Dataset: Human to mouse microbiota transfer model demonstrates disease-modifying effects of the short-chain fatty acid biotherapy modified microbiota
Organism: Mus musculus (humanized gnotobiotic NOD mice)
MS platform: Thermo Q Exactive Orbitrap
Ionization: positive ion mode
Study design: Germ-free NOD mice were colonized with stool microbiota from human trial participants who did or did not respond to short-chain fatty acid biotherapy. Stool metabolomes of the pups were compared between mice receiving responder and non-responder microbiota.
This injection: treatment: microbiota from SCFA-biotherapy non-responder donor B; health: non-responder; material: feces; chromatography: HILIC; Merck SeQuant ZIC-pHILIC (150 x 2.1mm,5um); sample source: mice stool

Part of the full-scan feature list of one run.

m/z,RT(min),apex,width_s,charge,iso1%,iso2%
251.165,4.99,1.6e6,40,-,-,-
307.130,4.99,1.4e6,8,-,-,-
299.161,4.99,1.4e6,20,-,-,-
298.177,4.99,1.3e6,8,-,-,-
361.222,4.99,1.3e6,21,-,-,-
379.187,4.99,1.3e6,39,-,-,-
344.185,4.99,1.3e6,8,-,-,-
137.096,4.99,1.3e6,10,-,-,-
518.262,5.01,4.8e6,22,-,-,-
467.251,5.01,3.2e6,9,-,-,-
408.212,5.01,2.8e6,12,-,-,-
347.161,5.01,2.4e6,9,-,-,-
479.214,5.01,2.2e6,18,-,-,-
424.205,5.01,2.1e6,21,-,-,-
358.198,5.01,2.1e6,11,-,-,-
380.265,5.01,2.0e6,13,-,-,-
491.246,5.01,2.0e6,12,-,-,-
410.225,5.01,1.9e6,25,-,-,-
365.172,5.01,1.9e6,47,-,-,-
341.195,5.01,1.7e6,11,-,-,-
453.238,5.01,1.6e6,13,-,-,-
447.178,5.01,1.5e6,27,-,-,-
257.150,5.01,1.5e6,14,-,-,-
507.283,5.01,1.4e6,19,-,-,-
245.139,5.01,1.3e6,12,-,-,-
431.183,5.01,1.3e6,13,-,-,-
255.159,5.01,1.3e6,22,-,-,-
443.220,5.01,1.2e6,31,-,-,-
355.187,5.02,5.3e6,27,1,28,-
395.182,5.02,3.2e6,21,-,-,-
337.177,5.02,2.2e6,24,-,-,-
296.162,5.02,1.9e6,14,-,-,-
256.176,5.02,1.9e6,22,-,-,-
209.118,5.02,1.8e6,21,-,-,-
442.198,5.02,1.6e6,13,-,-,-
317.173,5.02,1.6e6,13,-,-,-
303.192,5.02,1.6e6,24,-,-,-
359.182,5.02,1.5e6,49,-,-,-
397.207,5.02,1.5e6,9,-,-,-
335.126,5.02,1.4e6,34,-,-,-
419.184,5.02,1.4e6,24,-,-,-
378.199,5.02,1.3e6,20,-,-,-
213.124,5.02,1.3e6,96,-,-,-
578.280,5.02,1.3e6,5,-,-,-
322.177,5.02,1.2e6,15,-,-,-
363.238,5.04,1.4e6,15,-,-,-
449.219,5.04,1.3e6,10,-,-,-
432.217,5.04,1.2e6,22,-,-,-
239.150,5.05,2.7e6,20,-,-,-
367.187,5.05,2.3e6,14,-,-,-
395.301,5.05,2.0e6,14,-,-,-
325.140,5.05,1.6e6,26,-,-,-
442.168,5.05,1.3e6,16,-,-,-
340.188,5.07,2.3e6,23,-,-,-
434.182,5.07,2.1e6,21,-,-,-
249.126,5.07,1.6e6,24,-,-,-
409.165,5.07,1.4e6,17,-,-,-
435.184,5.07,1.3e6,20,-,-,-
287.161,5.07,1.2e6,86,-,-,-
506.280,5.08,3.0e6,22,-,-,-
269.151,5.08,2.8e6,25,-,-,-
427.219,5.08,2.7e6,13,-,-,-
423.179,5.08,2.1e6,29,-,-,-
376.139,5.08,1.9e6,37,-,-,-
436.161,5.08,1.5e6,29,-,-,-
354.273,5.08,1.3e6,5,-,-,-
236.113,5.08,1.2e6,6,-,-,-
435.225,5.10,2.9e6,25,-,-,-
442.317,5.10,2.1e6,24,-,-,-
356.288,5.10,1.8e6,25,-,-,-
346.149,5.10,1.2e6,18,-,-,-
261.145,5.10,1.2e6,41,-,-,-
350.156,5.11,3.3e6,25,-,-,-
448.219,5.13,2.5e6,17,-,-,-
497.345,5.13,1.7e6,14,-,-,-
410.183,5.13,1.6e6,14,-,-,-
320.163,5.13,1.5e6,18,-,-,-
338.175,5.13,1.3e6,16,-,-,-
239.139,5.14,4.0e6,37,-,-,-
297.181,5.14,2.7e6,39,-,-,-
243.134,5.14,2.2e6,36,-,-,-
277.177,5.14,2.0e6,15,-,-,-
333.145,5.14,1.7e6,16,-,-,-
658.199,5.14,1.7e6,27,-,-,-
438.178,5.14,1.2e6,17,-,-,-
246.124,5.14,1.2e6,28,-,-,-
229.155,5.16,3.2e6,34,-,-,-
381.118,5.16,2.5e6,29,-,-,-
217.155,5.16,2.3e6,29,-,-,-
278.197,5.16,1.6e6,25,-,-,-
344.169,5.16,1.4e6,17,-,-,-
378.174,5.17,2.0e6,10,-,-,-
451.180,5.17,1.9e6,23,-,-,-
433.168,5.17,1.6e6,44,-,-,-
381.167,5.17,1.4e6,11,-,-,-
389.196,5.17,1.2e6,5,-,-,-
311.160,5.19,3.9e6,31,-,-,-
335.161,5.19,3.3e6,53,-,-,-
377.192,5.19,3.0e6,35,-,-,-
232.155,5.19,1.7e6,19,-,-,-
